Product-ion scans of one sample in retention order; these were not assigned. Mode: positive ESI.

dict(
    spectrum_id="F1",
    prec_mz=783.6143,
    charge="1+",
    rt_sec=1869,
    msms=[(321.184, 26), (383.391, 20), (476.333, 21), (513.217, 45), (580.032, 30), (608.435, 22), (640.904, 35), (647.965, 23), (666.525, 53), (668.492, 72), (699.049, 38), (716.525, 32), (717.048, 19), (727.418, 25), (737.802, 48), (739.191, 19), (765.848, 31), (766.638, 100)]
)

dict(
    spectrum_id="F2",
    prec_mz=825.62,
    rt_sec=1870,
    msms=[(332.723, 15), (390.235, 17), (421.494, 24), (443.876, 27), (457.341, 23), (459.145, 13), (473.003, 15), (597.407, 16), (632.960, 13), (688.939, 31), (705.479, 16), (766.177, 19), (767.412, 19), (768.297, 15), (778.779, 100), (789.309, 23), (805.109, 27), (807.390, 18)]
)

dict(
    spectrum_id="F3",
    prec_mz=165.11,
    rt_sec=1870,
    msms=[(58.927, 3), (82.922, 23), (85.080, 2), (106.987, 3), (119.080, 2), (119.972, 3), (121.984, 6), (122.938, 17), (124.024, 83), (124.929, 4), (135.117, 3), (136.056, 7), (137.116, 12), (138.176, 5), (147.073, 10), (147.932, 100), (150.094, 2)]
)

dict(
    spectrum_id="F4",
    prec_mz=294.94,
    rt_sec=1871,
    msms=[(226.907, 100), (234.195, 4), (235.057, 6), (236.261, 11), (237.136, 4), (248.017, 8), (249.026, 8), (250.131, 11), (251.045, 9), (252.145, 8), (253.063, 8), (254.101, 11), (255.131, 4), (266.094, 7), (267.009, 11), (276.161, 37), (277.167, 36), (278.159, 9)]
)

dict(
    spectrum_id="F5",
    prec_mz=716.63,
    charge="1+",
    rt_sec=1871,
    msms=[(350.752, 32), (380.008, 32), (428.283, 34), (429.068, 98), (471.388, 37), (570.101, 34), (631.773, 45), (659.318, 40), (670.006, 100), (670.903, 87), (672.361, 50), (680.311, 41), (680.851, 67), (681.361, 42), (688.133, 78), (689.259, 46), (698.102, 53), (699.229, 64)]
)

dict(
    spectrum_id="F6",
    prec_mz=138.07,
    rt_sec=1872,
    msms=[(54.036, 2), (55.945, 16), (68.988, 5), (82.059, 10), (95.052, 7), (96.058, 62), (96.900, 100), (109.927, 37), (111.046, 21), (116.975, 13), (119.986, 12), (120.908, 32), (121.904, 6), (122.881, 8), (129.115, 4)]
)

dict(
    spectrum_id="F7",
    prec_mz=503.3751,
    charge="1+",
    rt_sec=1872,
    msms=[(192.982, 27), (206.963, 17), (308.221, 11), (341.198, 11), (372.227, 13), (415.417, 14), (417.258, 10), (435.148, 31), (443.153, 11), (445.286, 17), (457.060, 28), (459.110, 40), (460.333, 12), (461.271, 14), (485.144, 43), (486.177, 43), (487.179, 100), (503.372, 22)]
)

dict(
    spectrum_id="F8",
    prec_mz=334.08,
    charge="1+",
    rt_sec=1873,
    msms=[(187.042, 10), (244.076, 10), (273.205, 10), (274.252, 21), (275.272, 20), (276.035, 14), (286.987, 15), (288.185, 66), (289.024, 21), (290.214, 18), (292.107, 15), (293.116, 16), (302.077, 16), (305.028, 16), (306.082, 27), (315.229, 44), (316.154, 100), (317.249, 14)]
)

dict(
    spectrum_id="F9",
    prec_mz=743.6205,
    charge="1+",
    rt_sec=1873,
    msms=[(390.047, 55), (408.985, 28), (434.262, 45), (465.068, 25), (503.301, 33), (507.150, 25), (606.568, 40), (608.055, 48), (629.125, 23), (668.123, 24), (677.122, 26), (689.346, 26), (698.060, 33), (698.705, 35), (699.423, 51), (700.440, 40), (712.370, 33), (726.542, 100)]
)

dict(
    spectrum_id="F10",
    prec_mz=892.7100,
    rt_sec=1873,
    msms=[(310.143, 35), (409.367, 39), (416.282, 52), (436.220, 38), (453.090, 100), (511.425, 74), (514.344, 43), (541.113, 57), (661.567, 43), (670.951, 42), (681.416, 30), (687.926, 96), (706.505, 39), (755.936, 51), (764.406, 43), (766.031, 35), (798.420, 45), (833.578, 33)]
)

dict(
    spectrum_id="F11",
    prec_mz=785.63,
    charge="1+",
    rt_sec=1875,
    msms=[(489.393, 32), (581.314, 25), (624.278, 33), (626.078, 26), (627.453, 44), (665.562, 29), (668.373, 27), (670.558, 24), (682.717, 27), (683.378, 39), (690.656, 27), (701.433, 25), (723.455, 36), (730.430, 25), (738.985, 78), (741.997, 50), (743.456, 100), (767.520, 65)]
)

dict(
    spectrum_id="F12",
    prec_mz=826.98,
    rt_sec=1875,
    msms=[(402.003, 32), (405.166, 58), (451.087, 39), (520.567, 39), (543.364, 75), (590.226, 39), (622.183, 64), (697.503, 48), (732.448, 100), (757.303, 41), (759.044, 76), (764.529, 42), (769.145, 79), (780.872, 63), (784.510, 32), (793.380, 42), (808.434, 62), (818.088, 34)]
)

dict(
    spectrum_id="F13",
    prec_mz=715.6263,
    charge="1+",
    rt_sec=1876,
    msms=[(356.214, 53), (371.068, 55), (373.187, 33), (396.354, 41), (417.447, 42), (426.067, 39), (457.320, 38), (512.106, 100), (578.587, 43), (595.235, 46), (601.248, 46), (641.642, 32), (656.144, 36), (669.178, 85), (679.646, 57), (685.208, 29), (696.646, 85), (697.389, 66)]
)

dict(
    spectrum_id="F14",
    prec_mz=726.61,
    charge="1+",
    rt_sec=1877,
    msms=[(431.058, 78), (432.185, 100), (433.148, 8), (445.366, 16), (447.772, 9), (490.367, 16), (552.139, 11), (564.544, 10), (575.814, 9), (590.643, 9), (601.065, 14), (658.000, 9), (665.145, 9), (668.780, 16), (680.225, 18), (682.606, 9), (696.320, 11), (707.948, 26)]
)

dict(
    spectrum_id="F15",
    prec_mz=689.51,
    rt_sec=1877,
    msms=[(243.215, 35), (309.968, 23), (364.997, 24), (379.009, 29), (485.062, 27), (503.558, 29), (601.211, 26), (603.512, 43), (621.163, 37), (621.780, 45), (627.040, 23), (627.950, 23), (643.124, 67), (646.190, 44), (657.236, 32), (663.380, 24), (671.195, 100), (671.981, 32)]
)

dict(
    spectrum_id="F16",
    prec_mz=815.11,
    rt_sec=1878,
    msms=[(290.991, 40), (369.231, 34), (440.836, 66), (451.129, 53), (479.134, 39), (511.420, 37), (543.070, 45), (613.133, 54), (664.508, 63), (678.841, 65), (728.273, 49), (730.037, 34), (732.664, 67), (746.698, 100), (768.638, 45), (769.445, 46), (770.588, 37), (797.286, 38)]
)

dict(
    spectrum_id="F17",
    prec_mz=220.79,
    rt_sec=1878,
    msms=[(150.025, 10), (151.021, 10), (162.121, 22), (163.120, 11), (164.189, 9), (164.943, 9), (174.938, 20), (176.056, 19), (177.059, 28), (178.051, 36), (179.000, 30), (179.947, 13), (192.211, 17), (193.157, 18), (202.084, 88), (203.086, 100), (204.192, 58), (205.112, 10)]
)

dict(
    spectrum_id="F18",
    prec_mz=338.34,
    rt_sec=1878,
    msms=[(226.232, 5), (240.264, 7), (247.245, 5), (256.127, 5), (268.332, 7), (278.023, 6), (279.189, 6), (280.193, 6), (282.122, 9), (293.119, 6), (295.177, 5), (296.159, 9), (302.126, 6), (303.182, 46), (310.140, 8), (311.219, 7), (320.202, 31), (321.209, 100)]
)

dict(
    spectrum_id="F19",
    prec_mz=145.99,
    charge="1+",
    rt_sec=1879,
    msms=[(62.967, 8), (71.977, 23), (86.053, 64), (97.006, 20), (99.973, 50), (101.884, 7), (109.868, 11), (117.159, 84), (119.003, 40), (122.981, 39), (128.165, 100), (130.990, 13)]
)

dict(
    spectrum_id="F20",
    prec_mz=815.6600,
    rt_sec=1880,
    msms=[(381.010, 14), (454.076, 6), (496.424, 6), (510.172, 6), (536.558, 6), (575.145, 9), (588.388, 10), (589.134, 7), (655.716, 8), (673.239, 6), (679.455, 7), (725.365, 19), (747.670, 7), (757.401, 100), (773.423, 13), (775.341, 11), (797.489, 9), (799.489, 8)]
)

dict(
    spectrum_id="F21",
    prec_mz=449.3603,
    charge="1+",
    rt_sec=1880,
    msms=[(309.304, 20), (321.132, 23), (350.307, 16), (355.305, 16), (380.940, 45), (388.279, 17), (389.104, 31), (390.900, 22), (403.199, 44), (404.381, 20), (405.272, 42), (406.296, 30), (407.173, 17), (413.262, 15), (419.359, 15), (431.079, 100), (432.151, 55), (433.141, 21)]
)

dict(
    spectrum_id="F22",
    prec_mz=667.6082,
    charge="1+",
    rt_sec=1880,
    msms=[(367.208, 37), (430.960, 59), (494.837, 42), (505.196, 41), (531.077, 69), (551.067, 44), (581.641, 41), (582.848, 54), (591.346, 45), (598.995, 79), (600.146, 37), (603.323, 44), (620.627, 60), (622.349, 37), (630.627, 45), (639.550, 46), (649.110, 100), (652.536, 37)]
)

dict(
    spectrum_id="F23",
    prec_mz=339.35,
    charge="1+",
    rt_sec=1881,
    msms=[(205.072, 7), (226.193, 6), (254.219, 8), (255.031, 7), (280.092, 11), (281.138, 11), (294.027, 9), (296.241, 8), (297.172, 8), (298.301, 12), (303.180, 8), (304.328, 54), (307.112, 6), (309.373, 6), (311.245, 14), (312.039, 7), (321.202, 57), (322.205, 100)]
)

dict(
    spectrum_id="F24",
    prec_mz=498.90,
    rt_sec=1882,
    msms=[(362.234, 6), (362.816, 32), (413.268, 5), (430.786, 100), (438.300, 78), (439.418, 23), (441.237, 5), (443.421, 7), (453.068, 10), (454.347, 16), (455.228, 7), (456.425, 5), (457.169, 5), (480.242, 37), (480.930, 6), (481.460, 23), (482.138, 6), (489.964, 6)]
)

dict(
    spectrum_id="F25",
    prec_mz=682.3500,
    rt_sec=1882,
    msms=[(234.127, 45), (383.145, 50), (396.392, 41), (416.143, 40), (421.497, 44), (479.019, 44), (508.128, 50), (532.387, 42), (536.942, 51), (538.029, 56), (538.932, 64), (546.629, 86), (551.180, 66), (602.646, 39), (636.089, 88), (645.398, 45), (654.332, 42), (664.116, 100)]
)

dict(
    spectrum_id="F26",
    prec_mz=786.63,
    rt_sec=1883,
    msms=[(371.293, 21), (481.490, 31), (514.794, 49), (570.091, 20), (582.481, 30), (650.565, 49), (663.209, 49), (668.460, 55), (670.427, 74), (682.509, 26), (684.334, 100), (718.791, 57), (722.946, 21), (726.743, 29), (740.296, 46), (742.410, 50), (744.403, 48), (768.328, 55)]
)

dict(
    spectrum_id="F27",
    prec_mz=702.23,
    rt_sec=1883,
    msms=[(310.211, 26), (362.989, 33), (372.223, 32), (438.215, 42), (439.326, 58), (447.512, 32), (538.297, 34), (566.652, 51), (589.139, 39), (642.224, 27), (655.780, 100), (657.475, 34), (665.384, 29), (671.352, 29), (680.503, 29), (683.430, 45), (684.580, 63), (692.552, 52)]
)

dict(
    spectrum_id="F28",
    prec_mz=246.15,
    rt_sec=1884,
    msms=[(164.003, 11), (174.132, 11), (175.980, 10), (186.106, 24), (186.983, 28), (188.048, 22), (190.013, 15), (200.152, 24), (201.131, 17), (202.124, 26), (203.073, 30), (204.096, 32), (205.187, 28), (215.168, 65), (218.038, 33), (228.080, 100), (229.000, 52), (231.046, 22)]
)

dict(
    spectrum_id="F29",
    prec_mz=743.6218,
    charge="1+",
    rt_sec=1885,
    msms=[(239.188, 18), (341.144, 14), (350.256, 15), (389.060, 17), (395.271, 15), (456.755, 19), (479.386, 29), (485.501, 15), (582.357, 22), (620.813, 24), (660.393, 32), (675.808, 15), (683.568, 17), (697.518, 17), (698.656, 17), (713.122, 25), (725.382, 100), (726.291, 47)]
)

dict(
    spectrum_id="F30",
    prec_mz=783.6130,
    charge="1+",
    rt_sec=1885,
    msms=[(389.226, 13), (452.076, 12), (595.892, 24), (647.398, 21), (648.115, 14), (656.829, 24), (666.532, 15), (668.370, 30), (681.163, 12), (715.079, 40), (723.055, 10), (724.080, 12), (728.356, 14), (737.043, 51), (738.163, 11), (738.978, 20), (765.321, 100), (765.875, 22)]
)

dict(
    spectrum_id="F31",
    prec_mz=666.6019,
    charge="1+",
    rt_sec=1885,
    msms=[(369.253, 55), (492.384, 51), (507.414, 56), (529.841, 100), (530.894, 68), (538.813, 90), (553.448, 43), (581.232, 44), (590.405, 41), (597.533, 46), (599.128, 51), (619.969, 52), (620.906, 84), (622.561, 58), (623.254, 70), (624.844, 46), (625.706, 47), (649.535, 64)]
)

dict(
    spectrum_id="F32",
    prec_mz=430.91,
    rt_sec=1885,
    msms=[(226.964, 12), (240.284, 4), (294.830, 21), (305.217, 4), (335.163, 4), (357.177, 4), (362.682, 100), (363.212, 4), (372.738, 6), (385.010, 8), (386.207, 7), (387.237, 14), (389.178, 7), (402.240, 9), (403.261, 5), (412.136, 15), (413.272, 31), (414.107, 5)]
)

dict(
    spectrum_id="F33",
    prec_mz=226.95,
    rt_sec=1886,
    msms=[(158.890, 100), (167.054, 2), (180.872, 2), (184.973, 4), (185.977, 2), (198.194, 3), (199.040, 6), (208.083, 7), (209.142, 6), (210.182, 3), (210.980, 2)]
)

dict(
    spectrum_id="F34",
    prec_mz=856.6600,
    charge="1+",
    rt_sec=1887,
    msms=[(438.171, 20), (503.262, 18), (517.422, 33), (525.591, 20), (577.723, 24), (584.910, 25), (587.409, 24), (696.398, 18), (719.473, 50), (720.620, 47), (766.215, 26), (787.604, 58), (788.175, 100), (809.495, 28), (810.063, 43), (812.467, 37), (838.090, 32), (838.612, 59)]
)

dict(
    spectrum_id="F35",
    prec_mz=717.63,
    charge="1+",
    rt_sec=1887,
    msms=[(294.246, 29), (357.306, 25), (373.322, 28), (419.385, 27), (422.803, 40), (578.342, 26), (586.545, 24), (589.110, 25), (648.991, 77), (656.730, 47), (658.122, 37), (669.670, 39), (671.224, 57), (673.309, 31), (674.233, 20), (699.325, 96), (699.861, 41), (700.440, 100)]
)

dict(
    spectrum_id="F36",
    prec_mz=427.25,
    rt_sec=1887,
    msms=[(269.315, 14), (283.934, 15), (287.075, 17), (300.974, 60), (315.132, 63), (358.924, 32), (359.721, 13), (367.113, 38), (370.082, 15), (381.047, 26), (382.122, 23), (383.093, 59), (384.133, 33), (384.987, 66), (386.040, 36), (391.223, 19), (409.205, 100), (410.267, 33)]
)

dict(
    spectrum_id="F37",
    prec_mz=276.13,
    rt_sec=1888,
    msms=[(178.065, 9), (205.096, 9), (216.166, 20), (217.108, 19), (218.177, 17), (220.043, 16), (230.115, 26), (230.975, 10), (232.244, 22), (233.172, 8), (234.061, 15), (239.999, 11), (244.141, 10), (248.035, 37), (249.103, 10), (258.248, 100), (259.161, 38), (261.200, 12)]
)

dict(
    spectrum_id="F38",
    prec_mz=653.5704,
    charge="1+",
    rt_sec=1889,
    msms=[(311.277, 8), (381.146, 10), (383.097, 20), (401.127, 10), (435.180, 10), (470.908, 9), (507.423, 9), (516.695, 13), (517.919, 8), (573.279, 7), (584.877, 24), (594.386, 7), (606.828, 11), (612.269, 7), (619.061, 17), (635.191, 16), (635.986, 17), (653.573, 100)]
)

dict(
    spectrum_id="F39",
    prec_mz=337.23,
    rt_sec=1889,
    msms=[(162.039, 12), (242.231, 14), (252.136, 15), (262.111, 11), (265.167, 14), (269.117, 24), (277.249, 26), (278.210, 19), (282.972, 12), (291.312, 17), (292.060, 17), (293.228, 43), (294.206, 15), (295.249, 13), (301.110, 25), (309.174, 54), (319.094, 100), (320.235, 71)]
)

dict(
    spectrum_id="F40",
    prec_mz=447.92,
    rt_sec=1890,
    msms=[(244.144, 17), (359.088, 9), (361.164, 13), (375.374, 9), (384.444, 9), (387.263, 12), (388.295, 15), (401.180, 20), (402.296, 22), (404.202, 25), (405.010, 12), (411.356, 28), (419.157, 11), (420.181, 11), (429.194, 73), (430.163, 100), (430.943, 9), (431.748, 12)]
)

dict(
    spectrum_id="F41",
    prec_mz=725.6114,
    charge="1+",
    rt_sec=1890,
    msms=[(321.311, 9), (401.160, 7), (431.008, 100), (445.299, 12), (448.788, 7), (450.310, 6), (471.812, 9), (488.488, 6), (499.197, 5), (609.271, 5), (657.467, 7), (657.983, 5), (661.436, 7), (678.798, 26), (679.952, 5), (683.015, 16), (695.396, 5), (707.433, 11)]
)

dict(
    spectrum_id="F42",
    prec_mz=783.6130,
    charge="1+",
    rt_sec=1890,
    msms=[(320.306, 19), (340.027, 31), (342.096, 17), (476.435, 18), (548.731, 27), (550.600, 47), (551.314, 15), (581.340, 26), (633.905, 19), (658.889, 17), (664.585, 20), (666.455, 83), (667.994, 19), (712.788, 23), (724.694, 38), (737.888, 77), (740.573, 26), (766.391, 100)]
)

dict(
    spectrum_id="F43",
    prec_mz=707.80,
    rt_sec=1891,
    msms=[(349.905, 19), (354.135, 16), (370.062, 16), (413.111, 22), (432.032, 23), (504.528, 21), (505.147, 40), (519.475, 26), (532.254, 24), (548.279, 17), (552.505, 20), (571.105, 16), (571.793, 25), (572.295, 28), (605.351, 25), (610.307, 21), (661.284, 14), (690.298, 100)]
)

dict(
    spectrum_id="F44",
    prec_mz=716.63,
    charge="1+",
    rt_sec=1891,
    msms=[(340.234, 37), (408.241, 25), (408.966, 32), (451.981, 24), (523.198, 25), (561.159, 27), (580.111, 34), (596.316, 28), (615.389, 24), (627.471, 37), (648.025, 28), (654.954, 44), (658.933, 29), (669.866, 75), (670.705, 42), (672.142, 35), (698.178, 100), (699.375, 45)]
)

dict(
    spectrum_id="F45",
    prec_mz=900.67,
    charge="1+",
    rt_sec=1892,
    msms=[(311.262, 37), (534.756, 30), (589.810, 36), (617.531, 54), (643.746, 32), (693.671, 32), (764.007, 42), (766.503, 31), (782.379, 51), (784.255, 100), (786.001, 30), (810.257, 39), (812.529, 35), (814.577, 30), (820.154, 99), (854.329, 49), (862.901, 41), (882.801, 40)]
)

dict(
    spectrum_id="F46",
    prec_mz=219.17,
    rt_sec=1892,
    msms=[(151.026, 3), (160.128, 5), (161.026, 5), (162.096, 2), (163.100, 3), (173.966, 3), (175.037, 5), (176.069, 4), (176.982, 9), (178.000, 11), (189.062, 5), (189.898, 3), (191.041, 9), (192.131, 3), (201.067, 18), (202.091, 16), (203.105, 100), (204.193, 4)]
)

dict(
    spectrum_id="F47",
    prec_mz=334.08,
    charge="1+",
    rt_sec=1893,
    msms=[(251.236, 10), (271.090, 12), (272.067, 9), (273.248, 9), (274.075, 11), (287.272, 10), (288.187, 17), (289.095, 15), (290.187, 24), (291.110, 12), (292.159, 20), (298.235, 9), (304.125, 8), (305.266, 15), (306.178, 24), (315.254, 34), (316.123, 100), (317.134, 7)]
)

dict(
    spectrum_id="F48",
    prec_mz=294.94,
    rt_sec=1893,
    msms=[(193.101, 5), (221.103, 6), (224.145, 5), (226.876, 100), (234.154, 6), (235.064, 6), (236.105, 8), (249.105, 5), (250.106, 6), (251.094, 8), (252.090, 7), (253.034, 7), (254.117, 11), (266.132, 9), (267.178, 12), (276.190, 32), (277.083, 32), (278.097, 11)]
)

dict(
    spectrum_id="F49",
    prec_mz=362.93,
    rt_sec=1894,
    msms=[(226.895, 100), (230.145, 5), (294.822, 4), (301.226, 4), (303.127, 10), (304.190, 4), (305.084, 7), (317.173, 6), (318.256, 11), (319.161, 7), (320.004, 5), (321.221, 4), (322.029, 6), (334.155, 7), (334.886, 6), (344.145, 27), (345.179, 26), (346.206, 4)]
)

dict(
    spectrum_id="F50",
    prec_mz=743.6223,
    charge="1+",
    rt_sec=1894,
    msms=[(257.012, 15), (303.219, 16), (375.341, 19), (436.886, 12), (513.380, 18), (519.162, 14), (551.331, 16), (558.474, 22), (581.945, 19), (593.007, 29), (611.130, 17), (654.430, 12), (658.465, 14), (663.214, 16), (697.876, 27), (701.170, 24), (708.909, 27), (726.365, 100)]
)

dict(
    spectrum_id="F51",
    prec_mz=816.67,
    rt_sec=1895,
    msms=[(342.241, 9), (383.054, 9), (559.523, 18), (609.009, 8), (629.910, 9), (655.259, 13), (669.557, 10), (690.335, 11), (718.056, 8), (726.556, 9), (748.403, 12), (754.570, 18), (757.661, 9), (758.453, 100), (770.305, 33), (774.140, 22), (776.525, 9), (798.207, 12)]
)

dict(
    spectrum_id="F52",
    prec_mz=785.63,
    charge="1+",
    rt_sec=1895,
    msms=[(393.149, 14), (417.927, 10), (424.965, 9), (477.361, 8), (489.304, 15), (539.047, 17), (541.292, 9), (585.411, 10), (648.858, 27), (668.353, 46), (683.112, 100), (700.563, 12), (717.253, 26), (726.443, 11), (728.468, 14), (743.430, 43), (749.104, 14), (767.474, 45)]
)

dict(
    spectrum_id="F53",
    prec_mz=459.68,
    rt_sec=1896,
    msms=[(258.926, 10), (331.194, 10), (341.117, 9), (343.667, 12), (372.273, 14), (378.122, 11), (390.980, 31), (392.038, 46), (399.345, 16), (413.174, 45), (415.263, 44), (416.238, 45), (422.691, 9), (431.224, 14), (432.104, 10), (441.211, 75), (442.226, 100), (443.161, 15)]
)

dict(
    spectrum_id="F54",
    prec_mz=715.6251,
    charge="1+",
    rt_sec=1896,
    msms=[(283.017, 35), (339.009, 33), (382.339, 38), (429.373, 45), (448.236, 39), (463.488, 54), (495.283, 43), (569.070, 40), (579.163, 83), (585.557, 43), (587.426, 32), (630.273, 32), (631.045, 47), (647.205, 90), (657.275, 100), (668.905, 36), (669.867, 74), (671.271, 54)]
)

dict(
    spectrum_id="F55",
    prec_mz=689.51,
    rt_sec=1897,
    msms=[(342.193, 28), (407.208, 48), (446.838, 19), (489.115, 22), (500.884, 19), (553.075, 42), (562.333, 19), (604.548, 24), (620.395, 32), (621.042, 56), (626.352, 23), (642.729, 100), (643.277, 33), (645.276, 30), (652.515, 51), (653.702, 35), (671.351, 31), (672.265, 51)]
)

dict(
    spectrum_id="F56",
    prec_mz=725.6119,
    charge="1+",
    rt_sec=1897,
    msms=[(431.173, 57), (432.187, 100), (445.244, 16), (450.030, 20), (471.891, 10), (474.037, 18), (521.888, 10), (539.493, 11), (590.049, 14), (608.341, 11), (631.832, 12), (657.925, 20), (658.803, 14), (665.222, 15), (679.341, 25), (680.019, 17), (683.044, 18), (708.616, 17)]
)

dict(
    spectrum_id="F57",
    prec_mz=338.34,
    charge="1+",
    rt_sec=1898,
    msms=[(108.993, 4), (110.977, 4), (122.978, 4), (149.108, 5), (163.059, 6), (198.188, 5), (212.160, 7), (219.209, 5), (226.195, 9), (240.278, 7), (254.218, 6), (268.199, 7), (278.966, 4), (282.316, 6), (296.234, 5), (303.224, 81), (320.072, 15), (321.262, 100)]
)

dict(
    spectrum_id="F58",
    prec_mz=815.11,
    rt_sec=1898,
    msms=[(419.967, 47), (470.077, 56), (486.989, 45), (589.324, 86), (595.292, 50), (610.889, 58), (637.026, 55), (671.624, 50), (675.412, 53), (706.103, 66), (730.241, 57), (746.549, 67), (756.425, 59), (777.377, 51), (779.089, 56), (787.303, 53), (796.388, 50), (797.083, 100)]
)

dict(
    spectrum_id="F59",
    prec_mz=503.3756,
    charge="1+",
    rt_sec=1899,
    msms=[(193.096, 19), (206.907, 7), (357.215, 7), (367.333, 6), (379.271, 6), (386.985, 13), (435.045, 10), (444.250, 11), (445.011, 12), (457.250, 16), (458.125, 7), (459.154, 13), (460.308, 17), (467.310, 18), (476.324, 8), (485.177, 41), (486.289, 23), (487.212, 100)]
)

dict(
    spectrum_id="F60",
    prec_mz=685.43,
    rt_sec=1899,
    msms=[(276.132, 27), (293.284, 23), (431.379, 27), (442.406, 26), (548.599, 33), (550.861, 53), (558.894, 32), (578.867, 34), (585.310, 29), (587.162, 26), (623.185, 25), (624.684, 25), (638.804, 87), (639.589, 63), (641.335, 34), (650.712, 44), (666.034, 32), (667.223, 100)]
)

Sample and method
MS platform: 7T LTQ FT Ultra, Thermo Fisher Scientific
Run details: method: reverse phase LC, positive ESI, FT-ICR; run type: pooled QC
Data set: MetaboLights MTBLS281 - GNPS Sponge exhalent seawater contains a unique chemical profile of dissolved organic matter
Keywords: Coral reef sea water
